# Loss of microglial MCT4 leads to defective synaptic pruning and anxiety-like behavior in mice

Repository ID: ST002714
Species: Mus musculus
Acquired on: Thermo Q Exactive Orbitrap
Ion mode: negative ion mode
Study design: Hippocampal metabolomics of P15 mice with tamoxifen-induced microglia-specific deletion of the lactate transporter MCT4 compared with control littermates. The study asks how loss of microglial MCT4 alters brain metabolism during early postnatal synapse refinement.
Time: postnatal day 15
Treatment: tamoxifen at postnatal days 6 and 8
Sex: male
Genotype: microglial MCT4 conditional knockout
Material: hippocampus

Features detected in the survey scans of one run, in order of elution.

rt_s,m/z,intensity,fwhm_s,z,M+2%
164,255.196,3.4e3,6,-,-
164,110.974,3.3e3,6,-,-
164,185.117,2.7e3,2,-,-
164,390.299,3.7e4,5,-,-
164,365.247,3.3e4,2,-,-
164,390.292,2.4e4,3,-,-
164,375.274,2.4e4,3,-,-
164,571.512,1.6e4,2,-,-
164,367.244,9.5e3,2,-,-
165,117.054,4.0e3,9,-,-
165,389.097,2.8e3,3,-,-
166,90.008,6.6e4,2,-,-
166,108.019,4.2e4,2,-,-
166,122.034,3.8e4,2,-,-
166,116.024,2.6e4,2,-,-
166,117.019,2.2e4,2,-,-
166,94.003,2.1e4,2,-,-
166,199.073,4.0e3,3,-,-
166,213.149,3.9e3,29,-,-
166,155.035,1.2e4,4,-,-
166,198.041,4.4e3,3,-,-
167,267.233,6.6e4,4,1,-
167,415.306,4.4e4,2,-,-
167,222.120,5.3e3,9,-,-
167,156.997,4.2e3,22,-,-
167,167.034,3.3e3,7,-,-
167,160.934,3.1e3,5,-,-
167,199.169,3.0e3,4,-,-
167,103.002,2.7e3,4,-,-
167,80.915,3.5e3,8,-,-
168,122.034,3.8e4,2,-,-
168,93.008,4.9e4,3,-,-
168,100.998,4.0e4,3,-,-
168,552.273,3.6e4,6,1,-
168,104.024,1.9e4,5,-,-
169,373.187,3.2e3,15,-,-
169,743.542,4.9e3,25,-,-
169,701.540,3.4e3,6,-,-
169,793.561,2.9e3,5,-,-
170,661.559,1.7e4,2,-,-
